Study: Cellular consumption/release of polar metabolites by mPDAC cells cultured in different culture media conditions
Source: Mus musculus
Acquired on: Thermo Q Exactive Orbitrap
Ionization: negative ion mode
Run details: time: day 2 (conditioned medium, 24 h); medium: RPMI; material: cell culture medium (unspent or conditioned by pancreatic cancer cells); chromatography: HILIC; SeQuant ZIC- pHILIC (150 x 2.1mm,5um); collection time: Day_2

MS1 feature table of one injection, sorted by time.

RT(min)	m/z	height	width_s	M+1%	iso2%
6.21	197.526	3.3e4	19	-	-
6.21	108.137	3.1e4	15	-	-
6.21	256.745	3.1e4	17	-	-
6.23	92.027	1.8e5	11	-	-
6.23	92.026	1.3e5	12	-	-
6.23	114.025	1.1e5	18	-	-
6.23	638.125	9.9e4	11	-	-
6.23	130.082	9.1e4	13	-	-
6.23	184.704	5.1e4	15	-	-
6.23	753.663	5.0e4	18	-	-
6.23	92.471	4.7e4	19	-	-
6.23	411.492	4.5e4	13	-	-
6.23	264.923	4.4e4	17	-	-
6.23	350.358	4.3e4	24	-	-
6.23	162.539	4.1e4	17	-	-
6.23	256.742	4.1e4	17	-	-
6.23	109.795	4.0e4	21	-	-
6.23	115.921	3.9e4	9	-	-
6.23	188.445	3.8e4	8	-	-
6.23	340.996	3.3e4	21	-	-
6.23	146.693	3.1e4	9	-	-
6.23	117.436	2.9e4	22	-	-
6.23	81.552	2.7e4	27	-	-
6.23	85.168	2.7e4	12	-	-
6.25	92.031	1.9e5	14	-	-
6.25	136.042	1.5e5	16	-	-
6.25	132.036	9.5e4	18	-	-
6.25	192.058	9.1e4	14	-	-
6.25	182.068	7.3e4	14	-	-
6.25	301.905	4.0e4	18	-	-
6.25	71.014	3.9e4	20	-	-
6.25	165.602	3.9e4	17	-	-
6.25	133.055	3.6e4	14	-	-
6.25	506.351	3.4e4	21	-	-
6.25	201.636	2.6e4	9	-	-
6.25	608.040	2.4e4	12	-	-
6.27	159.530	9.3e4	11	-	-
6.27	93.041	6.3e4	16	-	-
6.27	284.270	4.3e4	35	-	-
6.27	168.752	4.0e4	15	-	-
6.27	469.738	3.5e4	11	-	-
6.27	157.125	2.9e4	8	-	-
6.29	220.938	3.9e4	8	-	-
6.29	271.320	3.3e4	15	-	-
6.29	166.995	3.3e4	10	-	-
6.29	85.250	2.7e4	10	-	-
6.31	189.050	9.3e4	6	-	-
6.31	233.976	3.5e4	13	-	-
6.31	207.947	3.5e4	17	-	-
6.33	129.057	6.3e4	27	-	-
6.33	159.537	2.6e4	5	-	-
6.35	170.041	9.6e4	25	-	-
6.35	294.400	2.6e4	41	-	-
6.35	168.051	2.0e4	12	-	-
6.37	76.971	1.5e5	8	-	-
6.37	87.009	1.4e5	16	-	-
6.37	161.915	3.9e4	12	-	-
6.37	357.940	3.7e4	13	-	-
6.37	865.191	2.2e4	12	-	-
6.37	216.295	2.0e4	25	-	-
6.39	92.043	9.7e4	7	-	-
6.39	277.966	7.2e4	14	-	-
6.39	243.901	5.6e4	6	-	-
6.39	315.930	4.7e4	29	-	-
6.39	209.951	4.3e4	6	-	-
6.39	129.020	3.4e4	8	-	-
6.39	94.972	2.8e4	7	-	-
6.39	137.988	2.7e4	8	-	-
6.39	85.005	2.6e4	6	-	-
6.39	150.922	2.6e4	17	-	-
6.39	167.954	2.5e4	13	-	-
6.41	236.955	2.3e5	31	20	-
6.41	237.952	1.7e5	30	-	-
6.41	339.930	5.9e4	18	-	-
6.41	252.886	4.9e4	13	-	-
6.41	159.031	4.5e4	20	-	-
6.41	268.948	2.9e4	8	-	-
6.43	115.922	2.4e4	10	-	-
6.45	157.978	4.2e4	18	-	-
6.45	391.911	3.7e4	12	-	-
6.47	124.985	6.9e4	14	-	-
6.47	300.122	5.0e4	33	-	-
6.47	148.971	3.1e4	14	-	-
6.47	116.961	2.1e4	38	-	-
6.47	157.052	2.0e4	35	-	-
6.49	314.933	7.4e4	18	-	-
6.49	165.080	2.1e4	18	-	-
6.51	638.102	3.2e4	12	-	-
6.51	292.202	2.3e4	6	-	-
6.53	130.079	4.0e4	12	-	-
6.53	130.072	3.8e4	11	-	-
6.53	320.898	3.0e4	31	-	-
6.55	215.066	6.7e4	11	-	-
6.55	162.961	2.9e4	10	-	-
6.55	207.824	2.3e4	12	-	-
6.57	201.115	2.7e4	31	-	-
6.57	194.941	2.3e4	24	-	-
6.57	297.919	2.3e4	14	-	-
6.57	94.990	2.2e4	19	-	-
6.59	76.971	1.8e5	42	-	-
